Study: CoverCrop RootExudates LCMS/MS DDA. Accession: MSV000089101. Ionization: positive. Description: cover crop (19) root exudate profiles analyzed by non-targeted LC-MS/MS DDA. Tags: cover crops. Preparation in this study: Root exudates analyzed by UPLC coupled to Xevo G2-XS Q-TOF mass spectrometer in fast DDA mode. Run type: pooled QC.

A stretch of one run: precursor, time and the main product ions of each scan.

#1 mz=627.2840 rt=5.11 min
- minor (below 10%): 564.561,146.058,180.149,180.138,164.072,279.067,463.252,271.065,329.249,581.290,151.114,151.105,177.096
- moderate (10-40%): 208.130,428.219,208.139,120.078,120.085,327.206,270.114,222.096
- major (above 40% of base peak): 221.094

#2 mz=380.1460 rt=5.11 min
- moderate (10-40%): 100.037,91.056,251.130,119.084,157.088,203.087,136.075,376.167,120.081,233.128,161.109,147.125,111.048,362.175,121.029
- major (above 40% of base peak): 149.022,100.043,156.080,110.068,207.066,182.120,110.074

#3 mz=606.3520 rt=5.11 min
- moderate (10-40%): 565.251,419.274,88.050,219.114,320.058,562.233,588.301,365.216,469.290,131.069,134.088,87.053,579.169,436.213,336.185,566.384,233.140,417.174,434.531,448.211
- major (above 40% of base peak): 133.087,87.043

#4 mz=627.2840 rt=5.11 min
- minor (below 10%): 222.098,208.126,281.079,208.150,209.138,429.224,203.079,354.822,603.812,252.134,200.137,203.090,257.092,612.398
- moderate (10-40%): 221.101,208.139,428.219,120.079,120.086,180.141
- major (above 40% of base peak): 627.293,221.089

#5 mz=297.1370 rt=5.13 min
- moderate (10-40%): 95.064,118.063,100.114,146.001,133.072,184.108,283.216,213.074,256.133,261.179,69.075
- major (above 40% of base peak): 216.141,122.094,282.054,126.128,114.093,131.095,201.116,202.146,166.126,107.073,119.083

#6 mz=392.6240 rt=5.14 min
- moderate (10-40%): 114.092,188.108,317.124,190.073,226.193,276.214,359.221,321.149,110.071,264.085,248.112,110.066,179.092,77.040,334.225,83.054,271.193,156.077
- major (above 40% of base peak): 361.662,107.050,320.132,110.079

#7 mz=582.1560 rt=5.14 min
- minor (below 10%): 213.073,508.150,155.083,145.066,507.168,357.092,385.089,316.106,435.147,283.069,275.100,436.133,332.098,375.101
- moderate (10-40%): 435.121,417.125,507.143,260.078,418.116,307.066
- major (above 40% of base peak): 259.074,417.111

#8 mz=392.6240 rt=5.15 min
- moderate (10-40%): 223.098,292.119,375.264,119.093,166.122,176.072,240.062,321.115,177.123,114.097,146.058,377.155,205.078,322.206,132.068,301.127,217.008
- major (above 40% of base peak): 110.072,156.075,107.049,110.080,284.100

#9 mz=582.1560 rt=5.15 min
- minor (below 10%): 213.071,275.091,155.083,307.062,418.113,403.092,508.148,199.072,436.118,260.076,307.077,145.061,385.080,332.092,375.111,260.086,180.057,385.094
- moderate (10-40%): 417.115,507.147,435.122
- major (above 40% of base peak): 259.075

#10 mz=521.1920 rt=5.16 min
- minor (below 10%): 146.061,203.079,402.144,157.075,297.133,301.137,503.207,111.075,449.323,157.086,156.105,475.275,380.194,353.739,377.156,401.176,403.162
- moderate (10-40%): 110.077,376.159,521.199
- major (above 40% of base peak): 156.077,110.070

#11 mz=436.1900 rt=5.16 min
- moderate (10-40%): 373.302,114.089,219.092,376.228,217.115,419.236,360.168,119.089,199.116,205.079,276.270,323.246,135.082,210.144,395.221,147.046
- major (above 40% of base peak): 315.113,246.106,297.146,391.149,333.198,101.114

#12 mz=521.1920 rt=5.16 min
- minor (below 10%): 146.061,136.073,174.079,481.072,157.078,341.142,209.160,274.053,224.106,365.122,170.070,504.259,214.059,293.881,297.140,319.133,384.192
- moderate (10-40%): 110.072,376.159,203.082,120.086
- major (above 40% of base peak): 156.077

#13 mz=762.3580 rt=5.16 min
- minor (below 10%): 376.162,409.244,156.081,156.072,744.320,578.219,409.267,521.217,110.072,634.434,717.370,389.207,213.136,578.242,581.278,501.739
- major (above 40% of base peak): 762.365

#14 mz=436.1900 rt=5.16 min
- moderate (10-40%): 190.092,266.134,112.116,379.207,187.040,206.131,155.137,217.110,355.995,400.244,173.063,364.174,419.206,110.078,156.076,199.094,390.158,117.070,301.046
- major (above 40% of base peak): 315.108,157.074,260.147

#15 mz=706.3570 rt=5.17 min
- moderate (10-40%): 173.098,688.374,529.809,700.687,513.965,688.890,530.342,314.146,359.172,548.718,581.982,101.069,258.108,548.293
- major (above 40% of base peak): 145.097,706.365,173.090

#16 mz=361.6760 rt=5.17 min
- minor (below 10%): 119.077,165.054,147.067,91.060,128.071,135.089,173.089,223.192,120.081,84.080,72.081,276.221
- moderate (10-40%): 222.183,91.057,136.081,135.067,126.097,129.101,130.083,147.113
- major (above 40% of base peak): 146.060,118.066

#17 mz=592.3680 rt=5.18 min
- minor (below 10%): 89.066,87.048,177.117,275.183,239.153,195.123,382.255,114.098,381.259,381.245,130.055,141.088,120.097
- moderate (10-40%): 143.106,575.358,89.059,177.109,187.133,592.369,231.160,99.080
- major (above 40% of base peak): 133.086

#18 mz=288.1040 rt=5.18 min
- minor (below 10%): 130.069,199.077,242.131,158.060,206.161,229.089,271.131,271.121,146.068,136.080,117.063,229.080,110.072,213.088,201.091,130.060,186.066,206.151,110.080
- moderate (10-40%): 200.083
- major (above 40% of base peak): 228.077,270.125

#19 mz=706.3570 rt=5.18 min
- moderate (10-40%): 706.367,314.144,101.073,302.136,529.808,688.364,543.280,428.239,698.951,618.898,638.868,700.698,412.186
- major (above 40% of base peak): 145.100,173.095

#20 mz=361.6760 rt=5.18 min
- minor (below 10%): 261.160,232.235,345.182,114.087,110.100,237.110,119.071
- moderate (10-40%): 222.186,146.070,72.084,136.072,135.071,130.088,84.082,126.092,147.115,223.191,114.095,136.080,123.042
- major (above 40% of base peak): 146.061,118.066

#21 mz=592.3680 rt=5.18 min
- minor (below 10%): 266.169,239.153,282.117,121.070,275.201,397.244,112.116,394.205
- moderate (10-40%): 177.115,89.058,143.108,187.131,231.165,133.094,275.186,89.068,195.125,131.073,576.382,431.216
- major (above 40% of base peak): 133.086,575.367

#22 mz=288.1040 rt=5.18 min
- minor (below 10%): 158.062,132.082,206.155,199.078,227.071,118.065,229.092,185.063,243.129,214.128,110.068,126.092,110.076,229.082,271.132,95.063,136.073
- moderate (10-40%): 242.129,200.081,270.141
- major (above 40% of base peak): 228.078,270.124

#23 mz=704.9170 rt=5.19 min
- minor (below 10%): 704.925,147.077,428.231,382.213,315.151,399.241,410.211,297.125,628.436,365.187,603.877,632.397,242.150,468.295,186.101,384.185
- moderate (10-40%): 427.228,186.089,101.070,492.321,491.817
- major (above 40% of base peak): 314.147

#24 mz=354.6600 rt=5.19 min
- moderate (10-40%): 201.097,135.069,201.105,175.125,146.059,105.069,123.048,175.116,203.084,180.143,158.092,158.104,297.152,119.047,142.070,133.102,306.158,136.073,159.104,336.200,254.127
- major (above 40% of base peak): 296.150

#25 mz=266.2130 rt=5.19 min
- moderate (10-40%): 166.161,249.245,124.118,124.109,126.124,107.083,226.092,107.088,113.000,175.103,184.172,55.058,150.027,105.069,173.100,133.086,121.104
- major (above 40% of base peak): 248.242,83.086,248.231,126.130,123.118

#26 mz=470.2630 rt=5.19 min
- minor (below 10%): 297.125,268.225
- moderate (10-40%): 143.121,314.147,268.716,324.754,155.129,228.159,239.178,326.279,268.211,323.256,100.113,342.262,325.256,370.222,341.241,186.095,277.223,213.198,226.085
- major (above 40% of base peak): 114.092

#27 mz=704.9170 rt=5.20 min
- minor (below 10%): 704.918,410.203,492.318,628.429,147.077,399.234,492.338,315.160,632.400,696.422,384.193,186.094,260.158,491.804,612.399,382.212
- moderate (10-40%): 101.072,491.828,428.238,315.146
- major (above 40% of base peak): 314.146,427.231

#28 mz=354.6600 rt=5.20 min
- moderate (10-40%): 136.075,296.141,197.045,297.154,116.072,118.067,133.099,114.092,165.054,175.120,196.177,180.143,91.058,105.076,202.165,86.076,176.119
- major (above 40% of base peak): 201.102,296.154,203.083,135.070,120.084

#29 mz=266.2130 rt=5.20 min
- minor (below 10%): 107.084,119.084,122.078,221.069,248.197
- moderate (10-40%): 123.115,83.084,166.162,83.091,127.138,121.102,249.243,124.115,109.035,184.176,235.139,208.070,93.069,204.067
- major (above 40% of base peak): 248.234,248.243,126.132

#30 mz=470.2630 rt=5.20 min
- moderate (10-40%): 325.259,277.231,227.186,209.162,148.128,268.708,220.187,439.364,470.262,397.295,268.720,182.160
- major (above 40% of base peak): 114.091,228.158,114.097,268.219,324.760,435.332,143.120,212.178,314.148,229.163

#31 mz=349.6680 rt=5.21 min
- moderate (10-40%): 123.043,203.116,260.113,158.096,251.143,113.065,222.154,310.175,91.057,170.106
- major (above 40% of base peak): 146.062,120.081,118.066,136.076,201.098,135.070,305.174,175.120,320.173,229.070,188.150,305.159

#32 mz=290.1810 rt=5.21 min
- moderate (10-40%): 245.224,98.101,173.141,244.209,201.099,246.223,141.073,146.098,208.168,189.151,105.068,135.119,150.131,93.073,175.110,190.089,100.119
- major (above 40% of base peak): 272.210,132.082,272.195,188.150,273.210

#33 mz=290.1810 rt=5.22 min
- moderate (10-40%): 188.142,164.144,165.142,91.060,111.075,150.124,145.102,190.159,171.102,191.120,161.075,110.072,183.117,197.100,143.084,230.185,107.091,109.067,243.143
- major (above 40% of base peak): 272.198,132.084,105.076

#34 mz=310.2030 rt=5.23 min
- minor (below 10%): 228.101,167.088,109.104,275.214,93.073,264.202,215.057,138.136,235.136,165.076,179.106,203.095,223.056,173.069,225.137,91.054,264.234,125.098,114.096
- moderate (10-40%): 138.127,293.231
- major (above 40% of base peak): 292.230

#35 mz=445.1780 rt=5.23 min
- moderate (10-40%): 177.114,120.089,313.168,146.058,178.121,89.057,102.060,89.063,114.092,80.050,103.061,221.064,197.117,155.098,368.191,146.068,409.177,427.208,80.056,404.213
- major (above 40% of base peak): 133.085,120.080

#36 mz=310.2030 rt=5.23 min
- minor (below 10%): 264.194,137.027,163.114,68.048,119.088,94.073,167.092,91.056,139.129,149.023,292.181,154.990,109.101,167.084,121.060
- moderate (10-40%): 293.231,138.126,138.132,154.999,264.231
- major (above 40% of base peak): 292.224,292.235

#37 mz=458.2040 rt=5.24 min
- major (above 40% of base peak): 458.199,155.113,321.263,153.131,302.219,119.084,95.088,221.116,226.146,133.102,441.166,120.082,219.123,367.144,279.149,215.119,238.069,369.211,295.029,441.273,229.157,144.075

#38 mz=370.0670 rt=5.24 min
- minor (below 10%): 190.040,221.091,128.061,117.118,261.174,304.154,121.031,128.034,208.176,127.064,149.023,139.116,170.113,72.049
- moderate (10-40%): 221.067,161.049,161.040,114.091,248.079,120.996,156.031
- major (above 40% of base peak): 189.037

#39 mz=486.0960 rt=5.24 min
- minor (below 10%): 400.116,356.111,447.728,355.101,293.208,451.148,427.116,234.144,401.132,299.069,114.090,468.304,177.101,445.200,151.081,165.078,240.068,427.099
- moderate (10-40%): 354.115,152.032,443.136
- major (above 40% of base peak): 442.129

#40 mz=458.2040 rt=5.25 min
- major (above 40% of base peak): 356.127,123.090,441.283,114.093,135.077,152.072,272.165,300.120,133.088,121.110,192.159,120.020,270.124,343.133,132.074,418.900,169.133,226.093,249.157,417.226,428.246,241.118

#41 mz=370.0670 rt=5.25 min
- minor (below 10%): 174.041,221.058,162.048,114.095,195.049,149.016,128.064,174.050,149.024,114.090,162.138,206.005,221.030,190.036,112.113,121.064
- moderate (10-40%): 161.043,128.034,221.070,156.030,149.060
- major (above 40% of base peak): 189.038

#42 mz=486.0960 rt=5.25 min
- minor (below 10%): 152.033,355.094,401.126,447.226,355.126,355.112,135.085
- moderate (10-40%): 354.116,400.122,443.132
- major (above 40% of base peak): 442.130

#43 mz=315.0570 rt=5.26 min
- minor (below 10%): 255.064,301.067,270.053
- moderate (10-40%): 300.062,254.058,271.062
- major (above 40% of base peak): 299.055

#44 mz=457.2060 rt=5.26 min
- moderate (10-40%): 252.119,439.243,375.204,210.156,440.239,131.082,395.243,126.061,392.243,434.724,265.073,349.145,175.064,107.050,321.182,133.106,135.110,106.067
- major (above 40% of base peak): 428.726,428.238,428.221,413.221

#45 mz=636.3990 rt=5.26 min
- minor (below 10%): 636.401,283.183,195.131,221.137,239.154,87.049,381.257,221.148,425.276,89.066
- moderate (10-40%): 177.114,620.394,89.059,619.416,143.104,143.115,131.071,135.113,99.081,245.104
- major (above 40% of base peak): 133.087,619.387

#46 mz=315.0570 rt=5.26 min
- minor (below 10%): 271.060,270.054,255.062,282.051,301.064
- moderate (10-40%): 300.062,254.058
- major (above 40% of base peak): 299.055

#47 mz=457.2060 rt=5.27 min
- moderate (10-40%): 440.266,310.244,175.062,340.225,395.245,112.114,438.180,208.120,427.232,243.125,153.021,182.088,396.211,439.220,129.070,282.183,336.234,356.178,297.126,130.050
- major (above 40% of base peak): 428.231,428.720

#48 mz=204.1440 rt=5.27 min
- minor (below 10%): 147.111,93.080,188.145,105.076,147.099,132.075,160.080,177.065,189.063,119.084,103.054,174.131,133.097,121.087,175.132,131.073,108.080
- moderate (10-40%): 160.111,144.082,134.099,174.124
- major (above 40% of base peak): 146.097

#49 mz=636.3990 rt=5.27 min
- moderate (10-40%): 619.394,619.373,619.415,187.128,113.097,177.114,619.336,283.168,99.081,89.054,573.918,240.164,627.890,221.134,143.105,620.444,327.210,120.086,628.909
- major (above 40% of base peak): 133.087,89.061,620.398

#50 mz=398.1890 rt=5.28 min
- moderate (10-40%): 147.113,151.115,194.153,133.099,229.105,84.083,118.064,149.023,105.069,236.115,237.128,263.111,147.124,118.070,91.053,253.133,219.107
- major (above 40% of base peak): 146.062,130.087,129.104,136.078,133.108

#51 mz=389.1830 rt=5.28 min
- moderate (10-40%): 229.103,114.094,105.069,114.107,224.114,235.159,208.110,327.287,310.175,228.030,308.116,100.114,111.049,101.071,137.134,147.094,209.161
- major (above 40% of base peak): 146.060,194.156,237.122,136.078,129.104

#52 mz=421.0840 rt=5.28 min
- minor (below 10%): 230.051,208.068,215.054,172.008,121.070,363.186,229.071,150.039,210.150,251.157,291.212,223.141,139.084,403.307,150.030
- moderate (10-40%): 149.025,171.007,265.108
- major (above 40% of base peak): 229.049,207.065

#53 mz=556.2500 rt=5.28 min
- minor (below 10%): 410.170,228.140,411.242,120.087,97.102,171.108,440.279,538.297,539.257,245.140,247.115
- moderate (10-40%): 227.131,416.243,229.102,171.099,129.110,310.173,129.100,147.112
- major (above 40% of base peak): 415.232,146.060,411.225

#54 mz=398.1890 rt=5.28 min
- moderate (10-40%): 129.107,147.114,118.067,237.118,105.070,310.180,237.134,129.100,207.072,238.123,263.118,91.056,123.084,237.145
- major (above 40% of base peak): 133.102,146.064,146.058,151.116,130.088,194.154,136.078,229.100

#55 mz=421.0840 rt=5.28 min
- minor (below 10%): 265.112,208.080,208.068,230.049,230.060,185.059,182.190,317.137,148.124,379.161,136.063,114.094,191.064
- moderate (10-40%): 171.012,171.003
- major (above 40% of base peak): 229.048,207.065,149.025

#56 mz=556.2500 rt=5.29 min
- minor (below 10%): 146.071,337.157,382.169,136.077
- moderate (10-40%): 130.089,247.106,147.112,146.056,227.132,171.103,229.096,410.170,129.105,147.120,411.226,84.082,410.212,290.154,398.240
- major (above 40% of base peak): 415.234,146.061,416.236

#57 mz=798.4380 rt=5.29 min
- minor (below 10%): 412.230,617.910,591.322,553.268,734.389,146.059,584.383,89.067,261.090,676.345,676.163,247.064,578.291,613.304,303.147,525.743,305.121,557.295,504.290,758.112,780.384
- major (above 40% of base peak): 798.448

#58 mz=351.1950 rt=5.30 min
- moderate (10-40%): 207.087,119.085,213.204,263.229,333.164,311.193,135.091,270.115,132.076,159.128,264.201,177.095
- major (above 40% of base peak): 114.090,334.204,192.098,351.200,234.156,334.224,307.182,333.272,195.100,177.138

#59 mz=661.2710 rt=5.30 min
- minor (below 10%): 188.108,653.488,247.114,480.209,266.126,217.103,399.807,463.200,137.101,652.473,247.105,266.113,374.676,209.158,644.358,361.146,481.227
- moderate (10-40%): 120.082,146.063,216.103
- major (above 40% of base peak): 661.267,265.117

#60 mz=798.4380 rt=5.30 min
- minor (below 10%): 662.983,421.173,606.962,734.379,636.344,478.788,133.084,584.225,525.244,782.375,697.222,735.262,213.106,719.591,658.984,695.295,409.149,647.287,781.469,151.074,251.209
- major (above 40% of base peak): 798.445
